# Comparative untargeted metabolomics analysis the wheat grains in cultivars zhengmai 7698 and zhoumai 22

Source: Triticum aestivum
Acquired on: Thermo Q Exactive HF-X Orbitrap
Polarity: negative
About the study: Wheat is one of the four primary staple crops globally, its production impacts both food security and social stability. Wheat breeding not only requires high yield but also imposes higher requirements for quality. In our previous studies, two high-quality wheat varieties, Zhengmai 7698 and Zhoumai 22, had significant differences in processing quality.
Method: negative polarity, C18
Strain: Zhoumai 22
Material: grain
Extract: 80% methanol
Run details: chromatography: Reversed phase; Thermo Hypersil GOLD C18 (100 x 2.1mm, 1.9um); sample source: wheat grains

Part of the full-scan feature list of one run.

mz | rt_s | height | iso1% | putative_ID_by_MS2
189.034 | 79 | 1.4e7 | - |
135.029 | 79 | 1.2e7 | - |
193.035 | 79 | 1.2e7 | - |
421.075 | 79 | 1.0e7 | 15 |
165.040 | 80 | 7.4e8 | 6 |
239.077 | 80 | 1.3e8 | 9 |
237.061 | 80 | 2.4e7 | 9 | C8H13O8-
152.047 | 80 | 2.2e7 | - |
357.104 | 80 | 1.6e7 | 16 |
302.101 | 80 | 1.4e7 | 12 |
439.086 | 80 | 9.6e7 | 13 |
157.036 | 80 | 3.8e7 | - |
451.122 | 80 | 3.0e7 | 17 |
151.060 | 80 | 1.9e7 | - |
796.241 | 80 | 1.4e7 | 34 |
634.189 | 80 | 1.2e7 | 21 |
223.045 | 81 | 6.9e7 | 8 | C7H11O8-
507.156 | 81 | 3.3e7 | 16 |
404.104 | 81 | 3.2e7 | 16 |
488.162 | 81 | 1.5e7 | 20 |
377.086 | 81 | 1.7e9 | 14 |
539.139 | 82 | 1.5e9 | 20 |
701.191 | 82 | 1.4e8 | 25 |
267.072 | 82 | 7.6e7 | 10 |
719.202 | 82 | 2.9e7 | 28 |
661.176 | 82 | 2.5e7 | 26 |
191.055 | 82 | 1.6e7 | - |
650.215 | 82 | 1.2e7 | 28 |
669.210 | 82 | 1.0e7 | - |
133.015 | 82 | 2.2e7 | 8 |
111.008 | 83 | 5.5e7 | 7 |
881.255 | 83 | 2.0e7 | 33 |
179.055 | 83 | 5.3e7 | 6 |
1043.307 | 83 | 5.1e7 | 39 |
236.077 | 83 | 2.2e7 | 8 | C8H14NO7-
133.013 | 84 | 9.6e8 | 5 |
191.019 | 84 | 9.3e8 | 6 |
387.114 | 84 | 5.5e8 | 15 |
209.066 | 84 | 9.8e7 | 8 |
306.076 | 84 | 6.5e7 | 11 |
115.002 | 84 | 6.4e7 | 5 |
475.130 | 84 | 6.0e7 | 21 |
771.241 | 84 | 2.9e7 | 30 |
609.189 | 84 | 2.2e7 | 29 |
173.008 | 84 | 2.2e7 | 10 |
149.044 | 84 | 2.1e7 | - |
129.018 | 84 | 1.9e7 | 8 |
147.029 | 84 | 1.5e7 | - |
685.231 | 84 | 1.3e7 | - |
1053.336 | 84 | 1.2e7 | 41 |
295.103 | 84 | 1.1e7 | - | C11H19O9-
207.050 | 84 | 1.1e7 | - |
549.167 | 85 | 6.5e8 | 22 |
711.220 | 85 | 6.5e7 | 28 |
205.035 | 85 | 1.3e7 | - |
863.244 | 85 | 1.2e7 | - |
891.284 | 85 | 1.1e7 | 38 |
503.162 | 85 | 1.1e9 | 21 |
1007.331 | 85 | 2.3e8 | 38 |
1169.383 | 85 | 4.3e7 | 46 |
128.034 | 85 | 1.5e7 | - |
605.193 | 85 | 1.0e7 | 36 |
341.109 | 86 | 1.1e9 | 14 |
845.278 | 86 | 1.7e8 | 34 |
683.225 | 86 | 1.5e8 | 28 |
665.215 | 86 | 1.4e8 | 26 |
625.198 | 86 | 4.5e7 | 32 |
566.157 | 86 | 2.1e7 | 23 |
632.204 | 86 | 2.1e7 | 22 |
827.268 | 86 | 1.9e7 | 34 |
377.073 | 86 | 1.4e7 | - |
989.320 | 86 | 1.4e7 | 40 |
429.125 | 86 | 1.3e7 | 17 | C15H25O14-
591.178 | 86 | 1.3e7 | 29 |
470.151 | 86 | 1.3e7 | 17 |
619.173 | 86 | 1.2e7 | 26 |
603.178 | 87 | 1.9e7 | - |
121.028 | 89 | 1.1e7 | - |
763.189 | 89 | 1.3e7 | 31 |
601.138 | 90 | 1.0e8 | 21 |
638.187 | 90 | 1.7e7 | - |
133.016 | 91 | 1.3e7 | - |
637.183 | 93 | 6.4e7 | - |
121.028 | 97 | 1.7e7 | - |
625.199 | 101 | 1.1e7 | 27 |
799.236 | 101 | 1.0e7 | 37 |
659.166 | 101 | 1.7e7 | 24 |
115.002 | 102 | 3.8e7 | - |
289.018 | 104 | 1.6e7 | 9 |
346.056 | 106 | 2.3e7 | 10 | C10H13N5O7P-
711.221 | 110 | 2.8e7 | 27 |
666.219 | 110 | 1.2e7 | 30 |
147.029 | 113 | 1.1e7 | - |
115.003 | 115 | 3.2e7 | - |
112.985 | 115 | 1.3e7 | - |
128.034 | 116 | 1.1e7 | - |
306.077 | 120 | 1.3e8 | 11 |
328.059 | 120 | 2.5e7 | - |
147.029 | 120 | 1.7e7 | - |
111.008 | 120 | 1.5e7 | - |
128.034 | 122 | 1.5e7 | - |
161.045 | 123 | 1.1e7 | 7 |
147.029 | 124 | 2.1e7 | - |
129.018 | 124 | 1.1e7 | - |
129.018 | 127 | 1.2e7 | - |
111.008 | 127 | 2.3e7 | - |
111.008 | 131 | 3.0e7 | - |
191.019 | 133 | 6.1e8 | 7 |
111.008 | 133 | 3.8e7 | 6 |
405.029 | 133 | 1.9e7 | 14 |
111.008 | 134 | 3.4e7 | - |
129.018 | 136 | 1.2e7 | - |
173.008 | 138 | 2.4e7 | 6 |
161.045 | 138 | 1.1e7 | - | C6H9O5-
128.034 | 142 | 4.9e7 | 6 |
112.985 | 142 | 1.3e7 | - |
121.028 | 142 | 1.7e7 | - |
243.062 | 146 | 1.9e7 | 10 |
117.018 | 153 | 3.7e7 | - |
115.003 | 154 | 2.8e7 | 5 |
112.985 | 155 | 1.2e7 | - |
115.003 | 155 | 2.7e7 | 5 |
142.050 | 167 | 1.3e7 | - |
117.018 | 169 | 5.4e7 | 5 |
112.985 | 174 | 1.4e7 | - |
121.028 | 180 | 1.9e7 | - |
112.985 | 182 | 1.4e7 | - |
112.985 | 202 | 1.4e7 | - |
121.028 | 206 | 1.8e7 | - |
134.046 | 208 | 1.2e7 | - |
121.028 | 211 | 1.7e7 | - |
161.045 | 213 | 1.1e7 | - | C6H9O5-
112.984 | 214 | 1.4e7 | - |
295.104 | 214 | 1.0e7 | 12 | C11H19O9-
121.028 | 225 | 1.8e7 | - |
112.985 | 229 | 1.4e7 | - |
112.984 | 235 | 1.4e7 | - |
112.984 | 237 | 1.4e7 | - |
112.984 | 242 | 1.4e7 | - |
121.028 | 248 | 1.9e7 | - |
112.985 | 249 | 1.5e7 | - |
112.984 | 255 | 1.5e7 | - |
112.984 | 256 | 1.5e7 | - |
121.028 | 260 | 1.9e7 | - |
121.028 | 262 | 1.8e7 | - |
112.984 | 269 | 1.7e7 | - |
112.985 | 275 | 1.9e7 | - |
266.090 | 277 | 1.4e7 | 10 |
174.955 | 278 | 1.9e7 | 4 |
112.984 | 279 | 2.1e7 | - |
595.189 | 281 | 1.5e7 | 29 |
671.204 | 286 | 1.6e8 | 29 |
787.252 | 286 | 1.2e7 | 35 |
625.199 | 286 | 6.0e8 | 29 |
693.186 | 286 | 8.0e7 | 28 |
661.176 | 286 | 4.2e7 | 28 |
485.151 | 286 | 1.1e7 | 19 |
647.180 | 286 | 1.0e7 | 25 |
655.210 | 288 | 8.0e7 | 29 |
463.146 | 288 | 3.4e7 | 22 | C19H27O13-
701.215 | 288 | 1.4e7 | 30 |
723.198 | 288 | 1.1e7 | 31 |
309.112 | 289 | 1.8e7 | 12 |
372.094 | 292 | 3.4e7 | 16 |
241.083 | 294 | 3.2e7 | 11 | C10H13N2O5-
287.089 | 294 | 2.2e7 | 12 |
295.104 | 294 | 6.4e7 | 12 | C11H19O9-
261.008 | 297 | 1.4e7 | 10 |
309.119 | 299 | 1.6e7 | 12 |
164.071 | 299 | 2.4e7 | 10 |
315.072 | 300 | 1.1e7 | 15 |
232.059 | 300 | 1.0e7 | 11 |
472.160 | 301 | 1.6e7 | 22 |
380.156 | 303 | 4.8e7 | 17 |
607.189 | 303 | 2.2e7 | 28 |
218.103 | 304 | 1.9e8 | 10 |
286.091 | 304 | 2.2e7 | 11 | C10H17NNaO7-
131.034 | 304 | 1.2e7 | 6 |
279.109 | 305 | 2.1e7 | 12 | C11H19O8-
425.076 | 306 | 5.6e7 | 18 |
359.099 | 306 | 1.6e7 | 13 | C15H19O10-
206.045 | 307 | 2.1e7 | - |
341.091 | 308 | 2.2e7 | 13 |
553.178 | 309 | 1.5e7 | 23 |
572.124 | 309 | 1.0e7 | 26 | C21H27NNaO16-
504.137 | 310 | 7.6e7 | 23 | C20H26NO14-
517.157 | 311 | 1.1e7 | - |
401.109 | 312 | 1.1e7 | 21 |
387.094 | 312 | 1.2e7 | 18 |
203.082 | 314 | 4.1e8 | 12 |
417.104 | 314 | 1.2e8 | 19 |
429.155 | 314 | 1.1e8 | 24 |
271.070 | 314 | 9.5e7 | 12 | C12H12N2NaO4-
313.093 | 314 | 2.7e7 | 16 |
225.064 | 314 | 2.1e7 | 13 |
439.086 | 314 | 2.1e7 | 19 |
443.193 | 314 | 1.6e7 | 24 |
367.104 | 314 | 1.6e7 | 19 | 3-O-Feruloylquinic acid, C17H20O9 [M-H]-
497.142 | 314 | 1.1e7 | 28 |
116.049 | 314 | 4.8e7 | 7 |
447.115 | 314 | 2.0e7 | 22 | C18H23O13-
142.065 | 314 | 1.7e7 | 11 |
407.173 | 314 | 1.2e7 | 25 | C22H23N4O4-
655.227 | 314 | 1.1e7 | 38 |
579.136 | 315 | 3.0e7 | 30 |
485.188 | 315 | 1.0e7 | 24 |
537.183 | 315 | 2.4e7 | 26 |
519.172 | 315 | 1.6e7 | 26 |
395.156 | 315 | 1.4e7 | 20 |
549.207 | 315 | 1.3e7 | 27 |
323.135 | 316 | 2.6e8 | 15 |
391.124 | 316 | 3.0e7 | 17 |
158.081 | 316 | 2.3e7 | 9 |
489.162 | 316 | 4.2e7 | 22 |
555.173 | 316 | 1.0e7 | 30 | C25H31O14-
145.050 | 317 | 1.6e7 | 6 |
337.114 | 317 | 1.4e7 | 14 |
138.055 | 318 | 1.6e7 | 7 |
563.141 | 319 | 5.5e8 | 29 |
269.103 | 319 | 2.9e7 | 14 |
623.162 | 319 | 2.7e7 | 29 |
631.129 | 319 | 2.5e7 | 32 |
455.177 | 319 | 1.2e7 | 22 |
593.152 | 320 | 4.1e7 | 30 |
413.109 | 320 | 3.2e7 | 20 |
373.081 | 321 | 3.6e7 | 14 |
403.092 | 321 | 2.2e7 | 15 | C13H23O12S-
589.178 | 321 | 1.8e7 | 28 |
769.199 | 321 | 3.2e7 | 40 |
611.199 | 321 | 2.6e7 | 33 | C28H35O15-
382.115 | 321 | 1.9e7 | 19 | C17H20NO9-
605.173 | 321 | 1.6e7 | 25 |
447.094 | 321 | 1.0e7 | 21 |
581.188 | 322 | 1.6e7 | 32 | C27H33O14-
168.042 | 322 | 1.6e7 | 9 |
153.018 | 322 | 6.3e7 | 7 |
433.135 | 322 | 4.1e7 | 20 |
739.188 | 322 | 1.7e7 | 39 |
535.183 | 323 | 5.0e7 | 28 |
581.224 | 323 | 5.4e7 | 32 |
425.167 | 323 | 2.0e7 | 17 |
349.114 | 324 | 3.5e7 | 15 | C14H21O10-
323.135 | 325 | 2.3e8 | 15 | C13H23O9-
565.193 | 325 | 4.8e7 | 28 |
403.161 | 325 | 2.7e7 | 19 |
533.131 | 325 | 1.7e7 | 24 |
391.123 | 325 | 1.7e7 | - |
165.019 | 325 | 1.6e7 | 9 | C8H5O4-
431.193 | 325 | 5.7e7 | 22 |
130.992 | 325 | 1.4e7 | - |
305.107 | 326 | 3.7e7 | 14 |
607.168 | 326 | 1.1e7 | 29 |
293.124 | 326 | 2.3e8 | 14 |
361.112 | 326 | 1.6e7 | 17 |
691.189 | 326 | 1.1e7 | 31 |
415.161 | 327 | 2.2e8 | 21 |
366.120 | 327 | 7.6e7 | 18 |
175.060 | 327 | 7.3e7 | 7 | C7H11O5-
483.149 | 327 | 1.1e7 | 21 |
461.109 | 328 | 4.0e7 | 24 |
303.091 | 328 | 1.7e7 | 14 |
431.099 | 328 | 1.2e7 | 21 |
327.109 | 328 | 1.2e7 | 16 |
121.028 | 328 | 2.5e7 | - |
621.219 | 328 | 1.3e7 | 39 |
497.224 | 329 | 2.2e7 | 25 |
337.151 | 329 | 2.1e7 | 16 |
351.130 | 329 | 2.2e8 | 16 | C14H23O10-
371.099 | 329 | 1.0e8 | 17 |
397.187 | 329 | 3.3e7 | 23 |
439.086 | 329 | 1.0e7 | 17 |
385.114 | 330 | 1.4e8 | 18 |
445.172 | 330 | 2.6e7 | 23 |
419.118 | 330 | 2.0e7 | 17 |
453.102 | 330 | 1.2e7 | 20 |
593.188 | 331 | 1.4e7 | 32 |
172.097 | 332 | 3.1e7 | 9 |
129.055 | 332 | 1.7e7 | - |
401.182 | 332 | 3.6e7 | 20 |
151.039 | 332 | 1.4e7 | 9 |
157.050 | 332 | 1.3e7 | - |
469.193 | 333 | 1.8e7 | 22 | C19H33O13-
186.113 | 333 | 1.2e7 | 10 |
387.095 | 333 | 1.8e7 | 18 |
246.098 | 333 | 1.4e7 | 11 | C10H16NO6-
193.050 | 334 | 2.6e7 | 13 |
253.108 | 335 | 1.7e8 | 14 |
209.118 | 335 | 3.6e7 | 12 |
191.107 | 335 | 2.7e7 | 13 |
321.096 | 335 | 1.2e7 | 16 |
449.203 | 335 | 3.1e7 | 21 |
168.989 | 336 | 1.4e8 | 3 |
212.979 | 336 | 3.9e7 | 4 | C4HF7O2 [M-H]-
959.284 | 336 | 2.1e7 | 48 |
787.283 | 336 | 1.7e7 | 43 |
591.173 | 336 | 1.4e7 | 28 | C28H31O14-
553.324 | 336 | 1.2e7 | 30 |
403.140 | 336 | 1.1e7 | 28 |
391.271 | 336 | 1.0e7 | 24 |
337.151 | 337 | 1.6e7 | 14 |
399.166 | 339 | 6.8e7 | 21 |
373.130 | 339 | 3.3e7 | 20 |
173.081 | 339 | 1.2e7 | - | C8H13O4-
307.140 | 340 | 9.3e7 | 14 |
131.070 | 340 | 2.1e7 | - |
405.177 | 340 | 1.1e7 | 18 |
375.127 | 340 | 1.0e7 | 20 |
535.313 | 341 | 4.6e7 | 29 |
261.135 | 341 | 1.3e7 | 11 |
183.066 | 342 | 2.6e7 | 12 |
365.146 | 342 | 1.5e7 | 18 |
195.102 | 343 | 1.5e7 | 11 |
259.001 | 343 | 1.3e7 | - |
341.103 | 343 | 1.0e7 | 19 |
287.150 | 344 | 1.6e7 | 16 |
180.989 | 345 | 2.3e7 | - |
237.113 | 348 | 2.9e7 | 14 | C13H17O4-
149.096 | 348 | 2.9e7 | 11 |
192.989 | 348 | 1.6e7 | - |
291.007 | 348 | 1.3e7 | - |
239.129 | 349 | 4.0e7 | 15 | C13H19O4-
533.297 | 349 | 1.3e7 | 29 |
187.097 | 350 | 1.6e8 | 10 |
209.079 | 350 | 6.3e7 | 10 |
343.213 | 350 | 2.0e7 | 20 |
861.247 | 350 | 1.9e7 | 45 |
125.096 | 350 | 1.2e7 | - |
243.124 | 350 | 1.2e7 | - |
277.067 | 350 | 1.2e7 | 14 |
171.102 | 351 | 2.5e7 | 11 |
204.989 | 353 | 1.3e7 | - |
517.302 | 353 | 1.2e7 | 29 |
389.255 | 353 | 1.1e7 | 22 |
373.187 | 353 | 1.0e7 | 19 |
247.000 | 354 | 1.0e7 | - |
563.344 | 355 | 5.1e7 | 32 |
607.334 | 355 | 1.6e7 | 32 |
298.943 | 355 | 1.0e8 | 4 |
421.281 | 356 | 1.4e7 | 27 |
561.328 | 356 | 2.0e7 | 32 |
521.334 | 357 | 3.5e7 | 29 |
751.377 | 357 | 2.2e7 | 33 |
707.387 | 357 | 1.9e7 | 38 |
137.023 | 357 | 1.8e7 | - |
567.339 | 357 | 1.6e7 | 32 |
519.318 | 358 | 3.7e7 | 30 |
705.371 | 358 | 2.0e7 | 38 |
749.361 | 358 | 1.9e7 | 42 |
341.004 | 359 | 1.1e7 | - |
145.086 | 359 | 1.1e7 | - |
665.376 | 359 | 2.2e7 | 36 |
308.998 | 359 | 1.2e7 | - |
663.361 | 360 | 2.1e7 | 38 |
345.228 | 360 | 1.1e7 | 21 |
201.113 | 361 | 1.1e7 | - |
547.349 | 362 | 4.4e7 | 30 |
591.339 | 362 | 1.2e7 | 33 | C29H51O12-
487.328 | 362 | 1.1e7 | 27 |
545.334 | 362 | 2.1e7 | 30 |
264.991 | 362 | 1.2e7 | - |
307.119 | 363 | 1.2e7 | 21 |
505.339 | 365 | 1.9e7 | 28 |
551.344 | 365 | 1.5e7 | 36 |
228.160 | 366 | 1.9e7 | 13 | C12H22NO3-
325.202 | 367 | 1.3e7 | 19 |
223.097 | 367 | 1.0e7 | - |
268.984 | 370 | 1.2e7 | - |
327.218 | 373 | 6.2e7 | 19 |
395.205 | 373 | 1.1e7 | 23 |
179.071 | 373 | 1.1e7 | - |
345.228 | 373 | 1.0e7 | 21 |
215.129 | 374 | 3.0e7 | 11 | C11H19O4-
373.260 | 374 | 2.5e7 | 20 |
237.111 | 374 | 1.5e7 | 13 |
371.244 | 375 | 1.2e7 | 21 |
405.286 | 376 | 2.0e7 | 26 |
112.984 | 376 | 3.4e7 | - |
331.249 | 377 | 5.0e7 | 19 |
503.323 | 377 | 2.0e7 | 30 |
403.270 | 377 | 1.0e7 | 24 |
399.237 | 377 | 1.0e7 | 20 |
242.176 | 378 | 3.0e7 | 15 |
501.307 | 379 | 1.9e7 | 30 |
289.106 | 380 | 1.5e7 | 19 |
227.129 | 380 | 1.3e7 | - | C12H19O4-
329.234 | 382 | 1.4e8 | 20 |
357.265 | 382 | 3.0e7 | 22 |
305.176 | 382 | 2.9e7 | 21 |
397.221 | 382 | 2.7e7 | 21 |
359.271 | 382 | 2.5e7 | 24 |
374.245 | 383 | 1.1e8 | 22 |
307.192 | 383 | 4.2e7 | 21 |
112.984 | 383 | 3.5e7 | - |
420.251 | 383 | 1.7e7 | 28 |
375.179 | 383 | 1.3e7 | 19 |
431.171 | 383 | 1.7e7 | 26 |
355.249 | 384 | 1.8e7 | 22 |
193.086 | 384 | 3.3e7 | 13 |
207.102 | 384 | 2.9e7 | 11 |
313.072 | 384 | 1.1e7 | 21 |
